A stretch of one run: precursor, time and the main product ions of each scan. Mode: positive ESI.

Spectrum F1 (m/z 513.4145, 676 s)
mz: 222.905, int: 4
mz: 242.918, int: 8
mz: 243.939, int: 7
mz: 510.344, int: 4
mz: 510.849, int: 12
mz: 511.349, int: 9
mz: 513.412, int: 100

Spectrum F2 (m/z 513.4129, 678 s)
mz: 226.950, int: 7
mz: 242.921, int: 7
mz: 285.242, int: 10
mz: 343.856, int: 6
mz: 381.291, int: 17
mz: 494.485, int: 14
mz: 510.851, int: 12
mz: 511.377, int: 5
mz: 511.449, int: 6
mz: 513.414, int: 100

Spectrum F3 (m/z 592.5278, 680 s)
mz: 240.915, int: 4
mz: 301.214, int: 3
mz: 322.868, int: 4
mz: 324.278, int: 7
mz: 362.870, int: 4
mz: 520.160, int: 5
mz: 525.297, int: 4
mz: 528.799, int: 6
mz: 589.359, int: 4
mz: 589.463, int: 3
mz: 590.521, int: 6
mz: 592.525, int: 100

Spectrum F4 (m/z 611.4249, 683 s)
mz: 137.114, int: 5
mz: 226.949, int: 4
mz: 546.478, int: 4
mz: 556.386, int: 4
mz: 572.930, int: 5
mz: 589.386, int: 5
mz: 609.298, int: 4
mz: 609.369, int: 7
mz: 609.503, int: 7
mz: 611.422, int: 100

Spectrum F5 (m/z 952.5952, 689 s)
mz: 300.891, int: 5
mz: 494.569, int: 7
mz: 591.506, int: 6
mz: 592.524, int: 10
mz: 852.961, int: 9
mz: 884.605, int: 100
mz: 885.609, int: 34
mz: 886.625, int: 11
mz: 888.613, int: 9
mz: 891.666, int: 13
mz: 906.589, int: 10
mz: 907.602, int: 8
mz: 908.617, int: 8
mz: 949.704, int: 9
mz: 952.594, int: 27

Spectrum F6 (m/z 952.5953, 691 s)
mz: 199.028, int: 7
mz: 207.016, int: 6
mz: 225.036, int: 7
mz: 495.565, int: 5
mz: 548.502, int: 5
mz: 592.499, int: 5
mz: 704.545, int: 6
mz: 884.609, int: 100
mz: 885.612, int: 56
mz: 886.618, int: 22
mz: 887.619, int: 7
mz: 888.286, int: 5
mz: 888.628, int: 13
mz: 906.584, int: 8
mz: 907.583, int: 12
mz: 909.593, int: 8
mz: 948.577, int: 5
mz: 952.595, int: 24

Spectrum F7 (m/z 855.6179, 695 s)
mz: 264.265, int: 6
mz: 283.021, int: 8
mz: 335.876, int: 8
mz: 416.881, int: 6
mz: 441.300, int: 15
mz: 494.566, int: 10
mz: 515.311, int: 22
mz: 516.334, int: 10
mz: 536.280, int: 8
mz: 570.832, int: 6
mz: 578.218, int: 8
mz: 852.210, int: 6
mz: 853.628, int: 5
mz: 855.614, int: 100

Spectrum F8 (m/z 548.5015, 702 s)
mz: 142.938, int: 4
mz: 241.921, int: 3
mz: 298.350, int: 3
mz: 323.138, int: 4
mz: 412.805, int: 4
mz: 545.362, int: 3
mz: 545.401, int: 4
mz: 548.501, int: 100

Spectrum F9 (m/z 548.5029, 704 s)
mz: 240.914, int: 6
mz: 298.355, int: 8
mz: 413.335, int: 4
mz: 517.554, int: 7
mz: 545.401, int: 4
mz: 545.459, int: 4
mz: 546.363, int: 6
mz: 548.499, int: 100

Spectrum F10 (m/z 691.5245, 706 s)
mz: 284.297, int: 4
mz: 308.294, int: 10
mz: 326.306, int: 16
mz: 327.313, int: 8
mz: 435.284, int: 22
mz: 436.285, int: 11
mz: 534.523, int: 13
mz: 550.518, int: 5
mz: 552.537, int: 83
mz: 553.539, int: 34
mz: 554.545, int: 6
mz: 558.481, int: 5
mz: 604.491, int: 23
mz: 605.493, int: 13
mz: 673.507, int: 10
mz: 674.526, int: 6
mz: 689.523, int: 8
mz: 691.522, int: 100

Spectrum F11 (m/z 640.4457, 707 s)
mz: 362.862, int: 3
mz: 390.854, int: 5
mz: 570.481, int: 3
mz: 576.414, int: 4
mz: 606.404, int: 3
mz: 634.143, int: 4
mz: 637.443, int: 4
mz: 640.445, int: 100

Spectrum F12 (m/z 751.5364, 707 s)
mz: 102.131, int: 8
mz: 226.949, int: 14
mz: 469.284, int: 6
mz: 495.281, int: 5
mz: 497.319, int: 7
mz: 653.305, int: 6
mz: 654.311, int: 5
mz: 693.358, int: 8
mz: 709.379, int: 100
mz: 709.504, int: 7
mz: 709.888, int: 7
mz: 710.380, int: 42
mz: 711.383, int: 57
mz: 712.383, int: 13
mz: 713.382, int: 10
mz: 741.681, int: 7
mz: 748.532, int: 5
mz: 751.530, int: 41

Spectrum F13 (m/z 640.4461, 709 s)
mz: 130.002, int: 6
mz: 226.949, int: 3
mz: 283.258, int: 4
mz: 390.862, int: 4
mz: 391.856, int: 3
mz: 569.455, int: 2
mz: 575.423, int: 3
mz: 594.808, int: 4
mz: 633.252, int: 4
mz: 637.515, int: 3
mz: 638.599, int: 3
mz: 640.445, int: 100

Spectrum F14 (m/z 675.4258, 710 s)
mz: 158.963, int: 4
mz: 356.348, int: 7
mz: 535.483, int: 4
mz: 537.491, int: 29
mz: 539.512, int: 6
mz: 640.445, int: 7
mz: 640.945, int: 8
mz: 641.438, int: 4
mz: 642.425, int: 4
mz: 662.768, int: 6
mz: 672.509, int: 4
mz: 673.436, int: 7
mz: 673.514, int: 6
mz: 675.421, int: 100

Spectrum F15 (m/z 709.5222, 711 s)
mz: 55.954, int: 6
mz: 158.966, int: 4
mz: 185.048, int: 5
mz: 243.081, int: 4
mz: 427.239, int: 6
mz: 505.859, int: 5
mz: 566.552, int: 4
mz: 574.507, int: 6
mz: 575.521, int: 4
mz: 683.494, int: 5
mz: 705.580, int: 6
mz: 706.469, int: 9
mz: 707.495, int: 4
mz: 709.517, int: 100

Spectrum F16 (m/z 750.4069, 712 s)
mz: 158.965, int: 3
mz: 333.943, int: 3
mz: 390.840, int: 3
mz: 497.323, int: 3
mz: 523.317, int: 3
mz: 564.390, int: 4
mz: 653.319, int: 4
mz: 693.342, int: 6
mz: 694.323, int: 3
mz: 695.334, int: 4
mz: 709.379, int: 100
mz: 710.382, int: 43
mz: 711.379, int: 38
mz: 712.382, int: 20
mz: 713.370, int: 10
mz: 747.557, int: 5
mz: 748.485, int: 6
mz: 748.535, int: 3

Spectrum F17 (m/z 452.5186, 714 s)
mz: 243.290, int: 9
mz: 413.270, int: 4
mz: 452.520, int: 100

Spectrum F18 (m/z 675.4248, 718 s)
mz: 107.085, int: 1
mz: 116.057, int: 1
mz: 119.089, int: 1
mz: 165.097, int: 1
mz: 168.115, int: 1
mz: 184.069, int: 1
mz: 263.127, int: 1
mz: 265.964, int: 1
mz: 419.179, int: 2
mz: 424.252, int: 1
mz: 472.212, int: 1
mz: 537.486, int: 1
mz: 541.348, int: 2
mz: 629.079, int: 1
mz: 673.278, int: 1
mz: 673.490, int: 2
mz: 673.528, int: 1
mz: 675.422, int: 100

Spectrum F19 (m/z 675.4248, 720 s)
mz: 243.092, int: 1
mz: 263.130, int: 1
mz: 419.178, int: 1
mz: 538.495, int: 1
mz: 541.352, int: 1
mz: 542.348, int: 1
mz: 606.526, int: 1
mz: 673.516, int: 1
mz: 675.424, int: 100

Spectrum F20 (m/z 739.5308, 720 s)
mz: 158.970, int: 7
mz: 164.018, int: 8
mz: 216.983, int: 5
mz: 226.948, int: 7
mz: 237.114, int: 8
mz: 313.283, int: 13
mz: 352.832, int: 7
mz: 430.909, int: 6
mz: 483.296, int: 15
mz: 484.308, int: 7
mz: 497.315, int: 21
mz: 498.308, int: 6
mz: 578.754, int: 8
mz: 675.417, int: 15
mz: 736.477, int: 5
mz: 737.506, int: 20
mz: 739.533, int: 100

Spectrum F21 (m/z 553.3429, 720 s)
mz: 298.350, int: 9
mz: 299.259, int: 5
mz: 441.227, int: 12
mz: 442.205, int: 8
mz: 497.278, int: 100
mz: 498.276, int: 27
mz: 519.344, int: 6
mz: 537.464, int: 7
mz: 537.513, int: 7
mz: 550.629, int: 20
mz: 551.352, int: 9
mz: 551.633, int: 21

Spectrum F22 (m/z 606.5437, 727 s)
mz: 129.990, int: 6
mz: 158.961, int: 5
mz: 265.971, int: 4
mz: 309.130, int: 8
mz: 355.081, int: 5
mz: 401.946, int: 6
mz: 603.443, int: 4
mz: 604.442, int: 8
mz: 604.529, int: 10
mz: 604.611, int: 3
mz: 606.541, int: 100

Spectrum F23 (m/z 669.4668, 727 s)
mz: 164.005, int: 5
mz: 226.949, int: 3
mz: 228.950, int: 4
mz: 265.960, int: 3
mz: 283.272, int: 3
mz: 284.267, int: 3
mz: 401.945, int: 3
mz: 603.907, int: 4
mz: 604.504, int: 3
mz: 606.541, int: 26
mz: 667.128, int: 3
mz: 667.539, int: 4
mz: 669.464, int: 100

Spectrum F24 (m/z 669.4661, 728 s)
mz: 158.958, int: 5
mz: 283.264, int: 5
mz: 353.837, int: 5
mz: 537.913, int: 3
mz: 588.782, int: 3
mz: 604.519, int: 6
mz: 606.547, int: 21
mz: 606.611, int: 5
mz: 641.454, int: 4
mz: 661.667, int: 4
mz: 665.533, int: 5
mz: 666.481, int: 3
mz: 666.525, int: 9
mz: 666.783, int: 4
mz: 667.405, int: 3
mz: 667.466, int: 8
mz: 667.544, int: 4
mz: 669.462, int: 100

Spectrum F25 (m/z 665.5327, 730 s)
mz: 158.957, int: 21
mz: 283.263, int: 25
mz: 521.443, int: 34
mz: 522.438, int: 38
mz: 575.814, int: 29
mz: 596.499, int: 35
mz: 606.540, int: 24
mz: 607.523, int: 19
mz: 609.801, int: 30
mz: 662.490, int: 20
mz: 663.455, int: 28
mz: 665.526, int: 100

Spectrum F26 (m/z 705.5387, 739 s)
mz: 138.977, int: 7
mz: 158.965, int: 12
mz: 184.076, int: 6
mz: 226.954, int: 27
mz: 294.938, int: 6
mz: 430.909, int: 10
mz: 435.279, int: 18
mz: 436.283, int: 6
mz: 498.903, int: 6
mz: 566.889, int: 13
mz: 594.800, int: 8
mz: 618.510, int: 16
mz: 689.548, int: 7
mz: 703.408, int: 6
mz: 703.450, int: 11
mz: 703.538, int: 8
mz: 703.578, int: 9
mz: 705.538, int: 100

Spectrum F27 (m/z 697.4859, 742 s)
mz: 127.039, int: 6
mz: 158.970, int: 8
mz: 311.296, int: 7
mz: 313.282, int: 5
mz: 349.862, int: 5
mz: 441.243, int: 20
mz: 469.283, int: 21
mz: 497.311, int: 11
mz: 498.306, int: 4
mz: 534.528, int: 7
mz: 552.539, int: 5
mz: 553.539, int: 11
mz: 559.470, int: 5
mz: 560.511, int: 14
mz: 562.515, int: 10
mz: 618.824, int: 5
mz: 694.565, int: 6
mz: 697.489, int: 100

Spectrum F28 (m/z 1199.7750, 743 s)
mz: 219.177, int: 2
mz: 523.600, int: 3
mz: 665.561, int: 2
mz: 1186.446, int: 3
mz: 1197.750, int: 4
mz: 1199.773, int: 100

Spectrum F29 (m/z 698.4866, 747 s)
mz: 120.964, int: 6
mz: 158.965, int: 7
mz: 164.009, int: 11
mz: 184.072, int: 4
mz: 226.952, int: 31
mz: 430.917, int: 5
mz: 477.794, int: 4
mz: 495.569, int: 4
mz: 553.541, int: 12
mz: 560.501, int: 4
mz: 562.511, int: 13
mz: 563.521, int: 8
mz: 564.529, int: 4
mz: 672.088, int: 4
mz: 694.548, int: 4
mz: 695.564, int: 5
mz: 696.654, int: 4
mz: 698.488, int: 100

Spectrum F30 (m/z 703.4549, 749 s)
mz: 158.960, int: 9
mz: 164.013, int: 5
mz: 184.075, int: 15
mz: 226.950, int: 29
mz: 239.237, int: 5
mz: 362.928, int: 6
mz: 430.915, int: 10
mz: 435.280, int: 6
mz: 449.309, int: 4
mz: 498.900, int: 8
mz: 563.506, int: 5
mz: 618.503, int: 5
mz: 699.480, int: 4
mz: 699.984, int: 4
mz: 700.481, int: 9
mz: 701.486, int: 5
mz: 701.620, int: 5
mz: 703.450, int: 100

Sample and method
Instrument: maXis
Method: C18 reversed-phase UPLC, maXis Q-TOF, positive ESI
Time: month 3 (visit 3)
Clinical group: chronic periodontitis
Project: Periodontitis
Accession: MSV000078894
